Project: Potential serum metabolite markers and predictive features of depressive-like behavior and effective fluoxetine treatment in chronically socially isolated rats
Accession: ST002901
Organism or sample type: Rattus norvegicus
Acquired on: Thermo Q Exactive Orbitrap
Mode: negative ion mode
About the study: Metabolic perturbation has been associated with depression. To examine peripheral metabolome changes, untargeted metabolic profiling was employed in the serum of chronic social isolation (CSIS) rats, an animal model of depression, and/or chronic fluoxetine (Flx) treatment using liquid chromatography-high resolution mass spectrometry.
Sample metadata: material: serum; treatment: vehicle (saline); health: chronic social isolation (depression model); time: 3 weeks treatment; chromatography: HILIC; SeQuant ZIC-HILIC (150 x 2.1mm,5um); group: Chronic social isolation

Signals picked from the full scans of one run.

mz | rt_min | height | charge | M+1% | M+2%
347.017 | 7.80 | 1.9e5 | - | - | -
553.102 | 7.80 | 1.0e5 | - | - | -
178.019 | 7.80 | 8.5e4 | - | - | -
492.346 | 7.85 | 4.6e5 | - | - | -
287.008 | 7.85 | 4.5e5 | - | - | -
265.093 | 7.85 | 3.4e5 | - | - | -
170.998 | 7.85 | 3.1e5 | - | - | -
365.135 | 7.85 | 1.5e5 | - | - | -
490.331 | 7.85 | 1.1e5 | - | - | -
73.971 | 7.85 | 1.1e5 | - | - | -
201.822 | 7.85 | 8.0e4 | - | - | -
204.792 | 7.85 | 6.7e4 | - | - | -
366.123 | 7.85 | 2.7e4 | - | - | -
89.008 | 7.85 | 1.9e4 | - | - | -
339.072 | 7.85 | 1.7e4 | - | - | -
180.814 | 7.91 | 1.3e5 | - | - | -
207.995 | 7.91 | 1.2e5 | - | - | -
122.977 | 7.91 | 6.4e4 | - | - | -
94.982 | 7.91 | 6.4e4 | - | - | -
167.003 | 7.91 | 5.4e4 | - | - | -
193.036 | 7.91 | 5.0e4 | - | - | -
526.294 | 7.96 | 3.7e5 | - | - | -
178.816 | 7.96 | 2.4e5 | - | - | -
528.310 | 7.96 | 2.4e5 | 1 | 30 | -
106.982 | 7.96 | 1.9e5 | - | - | -
255.080 | 7.96 | 1.8e5 | - | - | -
506.325 | 7.96 | 1.7e5 | - | - | -
262.129 | 7.96 | 1.5e5 | - | - | -
176.818 | 7.96 | 1.4e5 | - | - | -
144.104 | 7.96 | 1.2e5 | - | - | -
125.992 | 7.96 | 1.2e5 | - | - | -
188.094 | 7.96 | 1.1e5 | - | - | -
89.047 | 7.96 | 1.0e5 | - | - | -
508.340 | 7.96 | 9.3e4 | - | - | -
73.030 | 7.96 | 5.3e4 | - | - | -
194.050 | 7.96 | 5.0e4 | - | - | -
597.304 | 8.02 | 3.9e5 | 1 | 34 | -
504.310 | 8.02 | 2.2e5 | 1 | 24 | -
494.325 | 8.02 | 2.0e5 | - | - | -
239.078 | 8.02 | 1.9e5 | - | - | -
160.041 | 8.02 | 1.1e5 | - | - | -
313.093 | 8.02 | 5.0e4 | - | - | -
157.015 | 8.02 | 4.2e4 | - | - | -
430.032 | 8.02 | 3.5e4 | - | - | -
204.125 | 8.02 | 3.5e4 | - | - | -
84.991 | 8.02 | 2.3e4 | - | - | -
189.041 | 8.02 | 2.2e4 | - | - | -
172.099 | 8.02 | 2.1e4 | - | - | -
261.109 | 8.02 | 1.8e4 | - | - | -
149.025 | 8.02 | 1.7e4 | - | - | -
161.023 | 8.02 | 1.1e4 | - | - | -
153.032 | 8.07 | 5.6e5 | - | - | -
231.932 | 8.07 | 3.5e5 | - | - | -
258.057 | 8.07 | 2.8e5 | - | - | -
595.289 | 8.07 | 2.8e5 | 1 | 26 | -
75.009 | 8.07 | 2.4e5 | - | - | -
134.866 | 8.07 | 2.4e5 | - | - | -
220.083 | 8.07 | 2.2e5 | - | - | -
116.908 | 8.07 | 2.2e5 | - | - | -
310.114 | 8.07 | 1.9e5 | - | - | -
255.233 | 8.07 | 1.7e5 | - | - | -
230.997 | 8.07 | 1.2e5 | - | - | -
136.864 | 8.07 | 1.1e5 | - | - | -
161.010 | 8.07 | 9.5e4 | - | - | -
447.060 | 8.07 | 9.0e4 | 1 | 23 | -
464.279 | 8.07 | 7.4e4 | - | - | -
162.895 | 8.07 | 7.1e4 | - | - | -
178.881 | 8.07 | 6.4e4 | - | - | -
160.898 | 8.07 | 6.0e4 | - | - | -
187.943 | 8.07 | 4.7e4 | - | - | -
140.036 | 8.07 | 4.5e4 | - | - | -
285.083 | 8.07 | 4.2e4 | - | - | -
268.997 | 8.07 | 4.0e4 | - | - | -
232.932 | 8.07 | 3.2e4 | - | - | -
194.083 | 8.07 | 2.8e4 | - | - | -
142.052 | 8.07 | 2.6e4 | - | - | -
100.005 | 8.07 | 2.5e4 | - | - | -
166.052 | 8.07 | 2.5e4 | - | - | -
116.073 | 8.07 | 2.4e4 | - | - | -
138.861 | 8.07 | 2.4e4 | - | - | -
188.934 | 8.07 | 2.1e4 | - | - | -
265.148 | 8.07 | 2.1e4 | - | - | -
182.047 | 8.07 | 2.1e4 | - | - | -
137.037 | 8.07 | 2.1e4 | - | - | -
137.988 | 8.07 | 1.9e4 | - | - | -
185.119 | 8.07 | 1.8e4 | - | - | -
221.067 | 8.07 | 1.8e4 | - | - | -
115.022 | 8.07 | 1.8e4 | - | - | -
361.150 | 8.07 | 1.7e4 | - | - | -
229.953 | 8.07 | 1.5e4 | - | - | -
171.115 | 8.13 | 5.0e5 | - | - | -
215.033 | 8.13 | 3.9e5 | 1 | 6 | 32
89.022 | 8.13 | 3.9e5 | - | - | -
162.840 | 8.13 | 2.3e5 | - | - | -
190.929 | 8.13 | 2.2e5 | - | - | -
101.025 | 8.13 | 2.1e5 | - | - | -
242.052 | 8.13 | 2.1e5 | - | - | -
516.273 | 8.13 | 1.3e5 | - | - | -
195.811 | 8.13 | 1.1e5 | - | - | -
308.078 | 8.13 | 1.0e5 | - | - | -
173.010 | 8.13 | 9.4e4 | - | - | -
155.875 | 8.13 | 9.0e4 | - | - | -
635.284 | 8.13 | 6.1e4 | - | - | -
157.873 | 8.13 | 4.0e4 | - | - | -
102.950 | 8.13 | 2.5e4 | - | - | -
194.925 | 8.13 | 1.7e4 | - | - | -
82.030 | 8.13 | 1.7e4 | - | - | -
146.924 | 8.13 | 1.4e4 | - | - | -
146.940 | 8.18 | 8.9e4 | - | - | -
192.929 | 8.18 | 2.3e4 | - | - | -
850.561 | 8.24 | 4.8e5 | - | - | -
195.052 | 8.24 | 1.0e5 | - | - | -
89.033 | 8.24 | 6.4e4 | - | - | -
838.598 | 8.24 | 3.6e4 | - | - | -
188.950 | 8.24 | 3.3e4 | - | - | -
870.587 | 8.30 | 1.4e5 | 1 | 55 | 24
868.571 | 8.30 | 6.0e4 | - | - | -
215.068 | 8.30 | 4.1e4 | - | - | -
238.039 | 8.35 | 2.6e5 | - | - | -
800.545 | 8.35 | 2.4e5 | 1 | 52 | -
524.299 | 8.35 | 1.1e5 | 1 | 34 | -
89.003 | 8.35 | 8.3e4 | - | - | -
812.582 | 8.35 | 7.5e4 | - | - | -
261.124 | 8.35 | 5.7e4 | - | - | -
866.555 | 8.35 | 4.5e4 | - | - | -
111.021 | 8.41 | 5.0e5 | - | - | -
71.014 | 8.41 | 3.4e5 | - | - | -
310.002 | 8.41 | 2.4e5 | - | - | -
522.284 | 8.41 | 1.9e5 | 1 | 30 | -
816.576 | 8.41 | 1.7e5 | - | - | -
788.546 | 8.41 | 1.7e5 | - | - | -
790.560 | 8.41 | 1.2e5 | - | - | -
792.532 | 8.41 | 6.0e4 | - | - | -
160.045 | 8.41 | 5.5e4 | - | - | -
742.536 | 8.41 | 4.3e4 | 1 | 50 | -
77.015 | 8.41 | 9.7e3 | - | - | -
238.130 | 8.46 | 4.7e5 | - | - | -
776.545 | 8.46 | 3.9e5 | 1 | 44 | -
846.587 | 8.46 | 3.4e5 | 1 | 43 | 18
209.067 | 8.46 | 2.9e5 | - | - | -
184.075 | 8.46 | 2.8e5 | - | - | -
842.556 | 8.46 | 2.2e5 | 1 | 58 | -
520.268 | 8.46 | 2.2e5 | 1 | 29 | -
844.571 | 8.46 | 2.1e5 | 1 | 46 | -
774.530 | 8.46 | 1.3e5 | - | - | -
233.078 | 8.46 | 1.3e5 | - | - | -
186.072 | 8.46 | 8.5e4 | - | - | -
255.072 | 8.46 | 8.2e4 | - | - | -
765.549 | 8.46 | 6.8e4 | - | - | -
211.094 | 8.46 | 6.3e4 | - | - | -
193.036 | 8.46 | 5.4e4 | - | - | -
788.582 | 8.46 | 4.2e4 | - | - | -
161.047 | 8.52 | 5.7e5 | 1 | 7 | -
764.581 | 8.52 | 1.8e5 | - | - | -
239.077 | 8.52 | 1.8e5 | - | - | -
790.597 | 8.52 | 1.5e5 | - | - | -
213.125 | 8.52 | 1.0e5 | - | - | -
816.539 | 8.52 | 8.5e4 | 1 | 46 | -
886.582 | 8.52 | 8.1e4 | - | - | -
882.551 | 8.52 | 6.5e4 | - | - | -
89.016 | 8.52 | 6.4e4 | - | - | -
89.035 | 8.52 | 5.5e4 | - | - | -
91.032 | 8.52 | 4.4e4 | - | - | -
138.032 | 8.52 | 3.3e4 | - | - | -
194.083 | 8.52 | 1.8e4 | - | - | -
113.026 | 8.57 | 5.2e5 | 1 | 6 | -
248.114 | 8.57 | 4.1e5 | - | - | -
285.083 | 8.57 | 3.8e5 | 1 | 10 | -
144.104 | 8.57 | 3.4e5 | - | - | -
143.036 | 8.57 | 3.3e5 | - | - | -
188.094 | 8.57 | 3.0e5 | - | - | -
858.551 | 8.57 | 2.3e5 | 1 | 53 | -
117.021 | 8.57 | 2.0e5 | - | - | -
131.036 | 8.57 | 1.5e5 | - | - | -
293.176 | 8.57 | 1.5e5 | 1 | 20 | -
306.999 | 8.57 | 1.4e5 | - | - | -
133.052 | 8.57 | 1.1e5 | - | - | -
874.545 | 8.57 | 1.0e5 | 1 | 51 | -
267.072 | 8.57 | 9.7e4 | - | - | -
329.109 | 8.57 | 9.5e4 | - | - | -
299.098 | 8.57 | 8.0e4 | - | - | -
385.114 | 8.57 | 7.3e4 | - | - | -
160.898 | 8.57 | 5.5e4 | - | - | -
204.125 | 8.57 | 5.4e4 | - | - | -
162.983 | 8.57 | 4.8e4 | - | - | -
262.129 | 8.57 | 4.4e4 | - | - | -
300.076 | 8.57 | 4.3e4 | - | - | -
125.026 | 8.57 | 3.8e4 | - | - | -
232.119 | 8.57 | 3.0e4 | - | - | -
78.986 | 8.57 | 3.0e4 | - | - | -
127.016 | 8.57 | 2.6e4 | - | - | -
236.105 | 8.57 | 1.7e4 | - | - | -
75.009 | 8.62 | 4.9e5 | - | - | -
329.092 | 8.62 | 4.2e5 | - | - | -
144.047 | 8.62 | 2.9e5 | - | - | -
137.106 | 8.62 | 2.1e5 | - | - | -
230.997 | 8.62 | 1.4e5 | - | - | -
317.021 | 8.62 | 1.3e5 | - | - | -
116.930 | 8.62 | 1.3e5 | - | - | -
157.099 | 8.62 | 1.2e5 | - | - | -
